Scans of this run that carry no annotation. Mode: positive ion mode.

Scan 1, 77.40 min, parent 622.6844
m/z          Abundance
604.8627     100
605.8801     16
562.5876     5

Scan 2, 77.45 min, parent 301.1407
m/z          Abundance
283.3472     100
284.2700     58
257.0455     25
245.2071     18
259.2828     18
243.2962     15
171.0451     10
273.3106     9
109.1404     8
175.1918     7
292.7762     7
184.1480     6
216.2000     5
226.0510     5

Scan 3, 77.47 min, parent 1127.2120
m/z          Abundance
1109.5010    100
1110.3766    27
887.3832     14
1071.3405    13
834.9897     12
1097.6746    11
622.9061     10
1085.3607    10
721.1230     10
1091.8070    9
596.8953     9
967.5659     9
815.8199     9
604.8644     9

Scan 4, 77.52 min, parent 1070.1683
m/z          Abundance
1053.7000    100
1054.6122    95
1011.0830    35
1013.5315    30
1052.7980    27
1035.6721    21
1036.3862    20
867.4363     14
986.7384     13
1037.2965    13
607.3645     13
1049.8181    11
1028.2925    11
1012.0676    10

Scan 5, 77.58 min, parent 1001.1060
m/z          Abundance
983.3685     100
984.3895     77
942.1003     35
916.2329     19
943.4637     14
958.2322     13
941.1785     11
927.2502     8
603.6808     7
839.2035     7
971.0667     7
956.1930     7
912.4031     7
985.4114     7

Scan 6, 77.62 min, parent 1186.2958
m/z          Abundance
1169.5266    100
1129.4001    19
775.6912     16
1128.3121    15
1127.2893    13
1163.9495    13
1094.2714    13
1135.6562    12
1178.9293    11
1102.5302    11
1062.5479    10
960.4363     10
597.5481     10
633.6953     10

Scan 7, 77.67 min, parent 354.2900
m/z          Abundance
175.1652     100
337.3896     61
335.3870     5
176.0011     3

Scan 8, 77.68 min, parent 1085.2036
m/z          Abundance
184.0732     100
1085.1978    25
123.1168     4
109.1012     3
95.0860      3
125.0012     3

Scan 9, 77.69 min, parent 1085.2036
m/z          Abundance
1067.3104    100
1068.3574    60
1050.6700    24
1049.6611    17
1027.4103    14
1000.4371    11
1053.4971    11
983.4915     10
972.2129     9
1043.5056    9
1069.0714    8
1025.6200    8
923.3159     7
795.6251     6

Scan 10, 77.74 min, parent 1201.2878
m/z          Abundance
1183.3768    100
1143.5406    84
1097.9875    61
1158.5078    55
1159.5216    53
1141.4000    53
1165.5802    51
1184.8181    48
862.2592     46
1148.5164    44
1182.6628    36
1121.9341    36
831.1860     35
867.2994     35

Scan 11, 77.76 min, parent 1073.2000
m/z          Abundance
1056.5258    100
1055.1107    54
1055.8862    25
1013.2853    22
1014.1562    13
1016.3177    13
1010.8441    12
989.1129     10
1027.5605    10
1017.0601    9
1012.2461    8
934.5034     8
682.0172     8
365.0860     7

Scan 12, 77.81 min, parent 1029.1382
m/z          Abundance
1012.4415    100
1011.6682    51
1010.7050    11
969.8018     10
994.4298     6
999.2544     5
992.3970     4
983.5610     4
968.9147     4
944.2628     4
953.1890     4
323.2257     4
732.0098     4
624.7123     3

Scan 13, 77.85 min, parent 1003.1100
m/z          Abundance
986.3926     100
985.4172     81
944.0712     35
820.1149     35
967.5667     26
945.1501     23
918.2278     22
885.1180     19
747.0074     18
957.8094     14
988.6479     14
468.6501     13
959.0205     13
782.9854     12

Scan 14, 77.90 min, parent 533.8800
m/z          Abundance
515.6774     100
516.6586     65
473.7113     28
474.8255     23
475.5359     16
517.5148     16
497.9006     14
476.4993     13
491.2896     11
449.5365     8
464.7179     6
490.5553     6
347.3662     6
492.1487     6

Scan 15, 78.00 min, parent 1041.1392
m/z          Abundance
1041.1428    100
184.0739     6
95.0851      3
985.5163     3
460.6723     3
586.9712     3
171.1477     3
183.0135     3
1023.1086    3
660.9690     3
143.9714     3
143.9861     3
641.3243     3
388.0243     2

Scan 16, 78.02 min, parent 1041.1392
m/z          Abundance
1024.3409    100
1023.3251    88
1006.5446    25
999.6486     13
983.3458     12
988.6223     11
979.3417     11
1005.6179    9
855.8229     9
956.3861     9
995.2417     9
957.2274     8
984.4692     8
1011.4037    7

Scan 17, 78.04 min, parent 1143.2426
m/z          Abundance
1126.5621    100
1125.5741    74
1084.2563    21
891.8953     13
1083.1534    13
808.6415     13
1097.5410    9
1014.2784    8
1127.7081    8
1134.8792    8
889.7874     7
970.0510     6
1040.0793    6
609.9479     5

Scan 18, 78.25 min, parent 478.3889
m/z          Abundance
461.5048     100
459.6967     64
418.2029     53
420.3278     51
394.2350     35
443.5201     33
393.1994     32
421.3777     32
415.6736     27
419.3151     25
436.2659     24
379.4346     17
361.3621     17
434.6967     15

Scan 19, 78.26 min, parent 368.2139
m/z          Abundance
132.1573     100
310.3483     9
133.0306     5

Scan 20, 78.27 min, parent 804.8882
m/z          Abundance
804.8912     100
356.3885     27
300.3262     25
184.0731     25
680.6305     6
142.1227     6
296.3304     5
786.8807     3
338.3761     2
282.3157     2
253.9234     2
257.9915     2
272.2948     2
746.5040     2

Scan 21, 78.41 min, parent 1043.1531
m/z          Abundance
1026.4633    100
1025.5167    86
1008.3191    30
983.2838     26
930.2726     21
1007.2295    15
984.2883     15
979.8313     13
1013.3868    13
958.2578     13
1035.2587    12
958.8735     10
902.1218     9
806.3795     9

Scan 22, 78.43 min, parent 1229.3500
m/z          Abundance
1171.5123    100
1211.6749    98
1208.0060    41
1169.4674    30
1182.0327    28
1212.6960    27
1227.3458    22
1174.7577    21
1210.8115    19
1200.4869    19
1170.3953    18
745.5461     18
861.0537     18
1173.6644    17

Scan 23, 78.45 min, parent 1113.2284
m/z          Abundance
1095.5891    100
1096.5533    37
1053.5438    27
1055.0261    25
1093.6577    22
859.9479     21
1074.4191    19
786.2397     18
823.0305     16
1055.7192    13
1081.7898    13
860.9723     13
1051.3693    13
775.2965     13

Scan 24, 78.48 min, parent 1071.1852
m/z          Abundance
1054.4506    100
1053.5526    40
1052.5046    23
1036.5242    7
1055.1965    6
999.4059     5
985.9819     5
992.1949     5
1039.4926    4
863.7339     4
1010.6165    4
378.4242     4
970.7395     4
753.2455     3

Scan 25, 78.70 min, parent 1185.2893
m/z          Abundance
1168.6649    100
1167.8286    31
1141.8278    16
1126.0823    15
1126.8870    13
1125.1494    10
1100.5319    10
1014.4242    8
863.0509     8
595.9690     7
836.8503     7
1097.9158    7
1153.5881    7
1072.8029    6

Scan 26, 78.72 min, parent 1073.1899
m/z          Abundance
1056.5118    100
1055.5592    84
1013.2817    38
988.3856     20
1015.2045    19
989.0548     17
1054.6753    15
773.5331     14
821.8083     13
1014.1638    13
931.8011     12
997.1733     11
797.2982     11
985.8220     11

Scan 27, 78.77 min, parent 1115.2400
m/z          Abundance
1097.4333    100
1098.4933    27
1030.5289    26
863.8203     18
1106.3167    16
1046.0626    15
1056.1479    15
846.3175     14
460.7484     13
733.1608     13
859.9830     12
911.9923     11
861.9227     11
812.2450     10

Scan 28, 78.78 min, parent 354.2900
m/z          Abundance
103.0995     100
175.1564     78
337.3885     43
294.2868     5
319.3843     3

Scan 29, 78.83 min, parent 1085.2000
m/z          Abundance
184.0731     100
1085.1934    32
124.9999     4

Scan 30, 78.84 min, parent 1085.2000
m/z          Abundance
1068.4744    100
1067.4625    85
1025.1908    23
1049.6603    22
1000.2927    20
1027.3182    18
1001.1470    17
820.9757     16
1055.5890    10
1050.5381    10
997.5851     10
923.0944     10
1076.1230    10
923.9288     9

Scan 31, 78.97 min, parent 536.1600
m/z          Abundance
299.0618     100
476.8701     68
415.0365     54
281.0511     54
149.0449     39
417.8572     35
359.0286     16
167.0554     14
344.9763     13
320.9193     12
451.8625     9
223.0634     9
221.0843     9
503.1072     8

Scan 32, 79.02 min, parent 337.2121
m/z          Abundance
279.3015     100
320.3513     62
253.1786     53
293.3650     45
179.1908     44
216.2324     26
295.2850     25
180.1661     24
233.2035     24
203.2170     23
196.1256     21
239.1442     21
227.2264     20
296.0452     17

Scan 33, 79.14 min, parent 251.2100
m/z          Abundance
154.1769     100
194.2291     33
233.2230     32
179.1944     22
191.1860     15
124.1408     12
180.2007     11
209.1686     6
175.1329     4
133.1442     4
117.1066     3
98.1186      3
168.8944     3

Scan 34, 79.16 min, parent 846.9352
m/z          Abundance
830.1112     100
829.0912     83
661.8717     79
184.1694     20
762.4940     17
787.8236     17
693.0851     14
786.9230     13
575.7349     12
590.8798     12
789.6973     11
761.3741     11
811.2412     10
831.9270     10

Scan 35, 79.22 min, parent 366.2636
m/z          Abundance
154.1197     100
268.3005     79
284.2944     60
348.2154     58
281.1157     55
95.0860      44
109.1008     35
170.9673     33
303.1464     33
283.0067     32
111.1179     32
137.1319     32
98.8632      32
133.1485     32

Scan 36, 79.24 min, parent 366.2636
m/z          Abundance
306.3322     100
309.0419     84
281.3451     50
292.3541     39
310.2987     32
305.0663     30
279.2391     24
304.3769     24
178.2309     22
274.2808     21
323.3815     21
142.1777     19
282.2924     16
350.3805     14

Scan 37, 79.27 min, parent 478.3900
m/z          Abundance
419.8526     100
322.9147     30
360.8391     27
418.8562     18
304.9040     14
102.1280     10
263.9011     5
359.8431     5
123.1167     3

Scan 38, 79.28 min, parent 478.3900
m/z          Abundance
460.5255     100
461.4589     55
459.6672     34
420.4448     23
418.4300     22
419.4865     19
393.2083     16
415.1665     16
434.4635     15
437.2723     12
433.4561     12
394.1847     12
462.3433     11
443.4764     10

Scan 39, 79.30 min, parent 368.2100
m/z          Abundance
132.1210     100
350.3926     24
351.3716     11
308.2289     10
326.3931     4
310.1526     4
349.7284     3
283.2276     3

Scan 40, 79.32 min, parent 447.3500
m/z          Abundance
289.2223     100
431.2390     98
141.1470     59
429.5180     40
307.2577     32
430.4320     18
99.1336      16
387.3177     12
389.3206     10
362.0461     9
288.2033     8
235.2773     7
149.1951     7
411.4992     5

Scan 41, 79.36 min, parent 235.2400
m/z          Abundance
118.1584     100
193.1870     15
218.2321     4

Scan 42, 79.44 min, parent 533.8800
m/z          Abundance
515.6881     100
516.6042     69
474.3164     31
475.3759     27
415.9659     24
517.6171     19
347.3980     16
473.4043     16
476.2785     15
449.3637     13
447.4292     8
499.6573     8
361.3932     7
490.0133     6

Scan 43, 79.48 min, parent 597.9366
m/z          Abundance
580.6514     100
581.6611     86
579.7186     83
513.3181     66
537.7616     51
539.9013     39
404.3854     18
561.5543     16
523.5902     14
469.4317     12
479.9688     11
425.3454     11
552.4477     10
562.6465     10

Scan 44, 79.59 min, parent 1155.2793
m/z          Abundance
1137.3268    100
1138.5488    41
1095.4773    25
1112.2043    16
1096.5165    14
1100.8835    12
878.8101     11
1069.7164    10
577.4872     9
1001.1469    9
959.9707     8
899.4677     8
317.2478     8
1120.0905    7

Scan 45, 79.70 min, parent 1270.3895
m/z          Abundance
1253.7769    100
1211.8058    36
1213.3483    33
936.5126     25
1134.3131    24
1097.4836    22
1254.8123    22
1172.2356    20
1105.2294    19
910.2021     18
1062.3097    17
1215.9623    17
1144.6440    16
1200.7477    16

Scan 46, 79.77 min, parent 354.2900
m/z          Abundance
103.1346     100
175.1531     67
175.8507     6

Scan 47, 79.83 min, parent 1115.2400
m/z          Abundance
1030.4475    100
1097.9449    82
1079.8490    36
1091.7800    32
863.8748     31
935.3906     28
1095.9619    26
1098.5670    26
989.2239     26
1055.3983    25
895.1309     23
1070.8741    22
767.0369     22
1041.4551    18

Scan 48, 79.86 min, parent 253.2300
m/z          Abundance
181.2206     100
235.2677     97
196.2394     81
180.2252     45
236.2320     44
138.1502     36
211.2095     14
195.0921     14
141.1718     11
193.1731     8
182.1101     6
155.1942     4
169.1624     3

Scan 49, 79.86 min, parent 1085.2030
m/z          Abundance
184.0733     100
1085.1965    32
125.0000     4
608.6574     4
608.1920     4
396.6896     3
771.0390     3
946.2061     3
224.7437     3
340.3461     3

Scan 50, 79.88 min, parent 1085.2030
m/z          Abundance
1067.6122    100
1068.5332    67
1066.9415    45
1026.2465    39
1025.3180    29
1027.2605    23
832.8889     19
831.9109     18
971.3879     14
936.2351     13
923.0156     13
1023.2804    13
1028.3586    13
1003.4674    13

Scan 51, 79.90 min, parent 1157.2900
m/z          Abundance
1139.2899    100
1140.4495    58
1072.6963    43
838.3082     40
1149.1655    38
1001.3876    29
1099.5494    28
1070.7321    26
1011.4086    26
1012.1608    25
891.9688     24
602.7885     24
809.0377     23
1097.2743    23

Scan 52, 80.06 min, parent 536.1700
m/z          Abundance
299.0619     100
476.8704     63
415.0367     53
281.0513     51
149.0450     40
417.8574     32
359.0288     15
167.0555     15
344.9766     13
320.9195     11
223.0634     9
451.8623     9
221.0845     8
503.1063     8

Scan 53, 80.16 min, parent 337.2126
m/z          Abundance
279.2643     100
320.3940     86
179.2279     85
281.3398     25
181.2203     23
253.2412     22
287.3401     21
197.0628     21
293.3647     21
193.1226     18
292.2538     17
141.0507     16
155.1670     16
237.1234     14

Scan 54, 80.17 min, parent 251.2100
m/z          Abundance
154.1827     100
234.2600     21
124.1583     15
139.1714     10
180.2257     10
175.1598     5
207.2651     3

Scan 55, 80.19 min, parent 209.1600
m/z          Abundance
191.1342     100
149.0963     68
167.1322     35
152.1772     31
192.1295     14
153.1767     4

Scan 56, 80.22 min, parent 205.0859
m/z          Abundance
187.1736     100
163.1707     86
188.2003     33
164.1022     27
108.0744     6
150.0011     6
146.1672     5
123.1467     4
85.0639      4
93.1125      4

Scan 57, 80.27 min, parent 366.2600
m/z          Abundance
348.3531     100
349.3711     88
309.3550     27
308.2704     22
281.3146     21
307.3422     20
324.2885     19
248.2374     16
282.1936     15
320.3603     15
350.1922     12
321.3506     10
330.3393     10
322.2678     9

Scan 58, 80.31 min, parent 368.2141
m/z          Abundance
132.1161     100
350.3726     23
351.3580     11
308.3787     8
132.9244     7
322.3517     4
311.2579     4
310.3666     3
309.3707     3

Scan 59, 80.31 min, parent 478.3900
m/z          Abundance
419.8525     100
322.9146     34
418.8559     30
360.8386     28
304.9039     17
359.8425     7
102.1279     5

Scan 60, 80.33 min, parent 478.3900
m/z          Abundance
460.5013     100
461.4876     64
420.3700     36
418.3295     35
419.3387     27
459.7147     25
442.4493     25
443.5415     23
393.0741     22
394.1817     19
462.4626     15
406.3834     13
376.2941     11
450.4429     10

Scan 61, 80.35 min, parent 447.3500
m/z          Abundance
289.1761     100
431.2743     61
141.0843     45
307.3542     30
429.4566     26
389.3484     11
387.3849     11
362.4362     6
403.4904     6
235.1721     6
289.8339     4
149.0944     4
329.3154     4
303.2480     4

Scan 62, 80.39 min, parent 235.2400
m/z          Abundance
138.1443     100
178.2007     81
217.1789     78
193.1105     71
153.1369     24
218.0612     20
136.1404     18
165.1733     15
179.1823     13
135.1416     7
191.2459     6
207.2049     5
161.0223     4
176.2289     4

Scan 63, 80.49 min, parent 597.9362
m/z          Abundance
581.6508     100
580.6539     97
579.6045     51
538.4648     42
513.4985     31
553.9830     24
537.2254     24
540.2796     15
555.5417     13
556.3713     12
514.9498     11
221.1181     11
387.1474     10
564.5955     9

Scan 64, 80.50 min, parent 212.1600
m/z          Abundance
180.1151     100
183.8715     100
169.1962     97
166.1862     88
156.1154     83
138.0779     66
127.0311     57
98.0633      54
146.1563     45
129.1134     41
98.9776      41
171.2002     29
180.8140     19
136.9664     14

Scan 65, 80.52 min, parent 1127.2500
m/z          Abundance
1042.3719    100
1110.3638    96
1040.2018    83
1109.6146    58
1067.8110    51
1073.4980    49
1014.6475    48
1093.0793    41
1081.4784    38
973.2156     35
1015.3427    34
638.2053     34
547.7709     32
868.0479     32

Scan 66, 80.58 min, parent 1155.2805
m/z          Abundance
1137.5571    100
1095.3248    46
985.6246     40
1125.7607    30
806.9865     19
1083.6350    19
1138.8044    18
908.7826     17
787.9603     17
578.4193     16
1014.2058    15
588.7057     15
969.2054     14
837.2333     14

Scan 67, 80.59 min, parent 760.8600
m/z          Abundance
760.8629     100
184.0733     44

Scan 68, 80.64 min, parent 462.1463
m/z          Abundance
445.1637     100
377.3371     5
402.3735     3

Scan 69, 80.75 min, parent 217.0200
m/z          Abundance
157.1480     100
199.2463     60
158.0264     44
189.2391     30
200.2171     17
159.1720     12
127.1680     8
129.1146     6
115.8937     6
107.1107     3

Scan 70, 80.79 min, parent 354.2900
m/z          Abundance
103.0994     100
175.1279     73
337.3323     44
118.1215     31

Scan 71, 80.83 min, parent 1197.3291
m/z          Abundance
1179.6221    100
1180.5725    59
1140.0668    43
976.6260     39
1089.7618    37
945.1272     32
622.7278     29
878.0066     28
915.7964     26
1167.8716    22
1154.9104    21
894.5341     20
932.0175     20
733.8434     20

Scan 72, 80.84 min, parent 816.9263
m/z          Abundance
816.9256     100
184.0732     14
185.0766     1
124.9998     1

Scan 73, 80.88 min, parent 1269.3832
m/z          Abundance
1253.8049    100
1185.3016    28
1252.9109    25
1108.4236    19
720.7963     13
1186.7883    10
1217.7081    9
1188.3838    9
439.2633     9
606.8769     9
1147.8993    8
1194.9725    8
1202.6252    7
750.4043     7

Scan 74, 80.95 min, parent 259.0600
m/z          Abundance
241.2193     100
162.1509     79
185.1699     74
217.1843     39
242.1736     33
200.2104     28
229.2413     25
215.2040     14
201.1333     12
189.1868     8
129.0865     7
186.1501     6
181.2334     6
218.2338     5

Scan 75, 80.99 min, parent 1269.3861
m/z          Abundance
1252.6843    100
1251.4972    17
1235.1021    12
1209.6490    10
689.8093     10
1210.6847    9
1233.7423    9
1182.4812    9
1184.4883    8
1108.3757    8
1129.9950    7
921.0137     7
1185.1382    6
740.6806     6

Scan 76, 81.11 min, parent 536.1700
m/z          Abundance
299.0619     100
417.8575     98
476.8705     55
149.0450     53
281.0513     50
320.9196     30
415.0368     28
344.9765     26
358.8441     25
167.0554     21
359.0286     15
322.9149     15
302.9088     14
392.8510     13

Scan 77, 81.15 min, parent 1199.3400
m/z          Abundance
1181.6627    100
1191.0854    55
1188.2136    37
1182.6995    36
1151.4366    34
1140.4105    32
919.7147     30
1157.4720    28
1169.7258    27
913.8591     26
1139.5774    25
945.8391     25
1115.0479    22
1014.1936    22

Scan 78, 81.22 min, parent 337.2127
m/z          Abundance
319.3454     100
277.3285     25
320.2918     19
279.2573     14
301.3288     9
179.1243     8
291.3250     5
295.2738     5
253.2336     5
225.2151     4
177.1853     4
306.3319     4
278.2300     3

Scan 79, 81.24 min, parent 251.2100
m/z          Abundance
179.2169     100
209.1438     34
152.1870     26
117.0685     16
235.1063     13
206.9810     11
140.1768     10
165.1721     10
151.1758     8
117.9548     7
108.0806     6

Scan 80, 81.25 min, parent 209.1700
m/z          Abundance
191.1748     100
149.1694     88
151.1775     15
192.1467     13
152.9071     4
193.1115     4
135.1746     3

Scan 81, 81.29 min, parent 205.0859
m/z          Abundance
163.0463     100
164.0391     33
121.0786     17
109.1231     11
132.0614     11
121.9066     3

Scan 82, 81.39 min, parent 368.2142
m/z          Abundance
132.1539     100
351.4317     11
308.3737     10
311.3160     4

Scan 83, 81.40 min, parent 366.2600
m/z          Abundance
154.1201     100
268.3005     32
195.0285     20
111.1179     20
353.9040     18
359.3227     18
124.0848     18
218.2438     17
118.1136     16
207.2506     16
242.9211     15

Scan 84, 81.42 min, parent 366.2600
m/z          Abundance
348.4173     100
306.3822     50
309.3076     28
330.3987     21
292.1463     15
325.3665     15
321.3031     13
324.2384     12
307.2862     10
281.1003     7
281.7685     7
310.2806     5
121.1228     5
350.3865     5

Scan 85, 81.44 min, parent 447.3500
m/z          Abundance
289.1974     100
431.2982     78
141.1104     53
429.4920     36
307.3147     26
389.4488     10
430.3297     8
149.1319     5
235.1895     4
363.3315     4
361.9945     4
343.3046     4
401.4527     3
411.9325     3

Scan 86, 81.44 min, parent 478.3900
m/z          Abundance
419.8527     100
322.9149     29
360.8388     23
304.9043     15
418.8578     10
102.1280     8
478.3850     5
437.8645     3

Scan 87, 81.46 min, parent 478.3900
m/z          Abundance
460.5377     100
461.4855     49
420.2571     36
393.0975     22
419.3483     16
421.3079     10
436.7191     10
360.9988     9
394.1237     9
360.1521     9
470.1531     8
437.3779     8
422.4921     8
415.6519     7

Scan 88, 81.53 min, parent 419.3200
m/z          Abundance
360.8388     100
149.0233     25
359.8422     4
378.8463     4

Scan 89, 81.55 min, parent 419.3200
m/z          Abundance
275.2244     100
401.4664     27
293.3466     26
149.0723     11
402.3763     11
361.3420     9
359.2843     9
375.4397     5
362.2770     4
261.2557     3

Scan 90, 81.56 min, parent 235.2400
m/z          Abundance
193.2367     100
132.1218     56
136.0494     31
193.9819     18
138.9527     14
123.1441     10
132.9312     9
159.1693     8
216.0164     7
148.8692     7
113.0832     6
137.0528     5
206.2231     5
119.1158     5

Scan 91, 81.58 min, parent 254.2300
m/z          Abundance
236.2791     100
237.2883     37
194.2458     16
212.1832     13
179.2247     12
211.2206     5
210.1950     3

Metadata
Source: Homo sapiens
Instrument: LTQ Orbitrap Velos
Method: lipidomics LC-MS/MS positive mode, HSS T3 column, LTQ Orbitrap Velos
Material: primary human airway epithelial cells
Treatment: mock infection
Time: 12 h
Project: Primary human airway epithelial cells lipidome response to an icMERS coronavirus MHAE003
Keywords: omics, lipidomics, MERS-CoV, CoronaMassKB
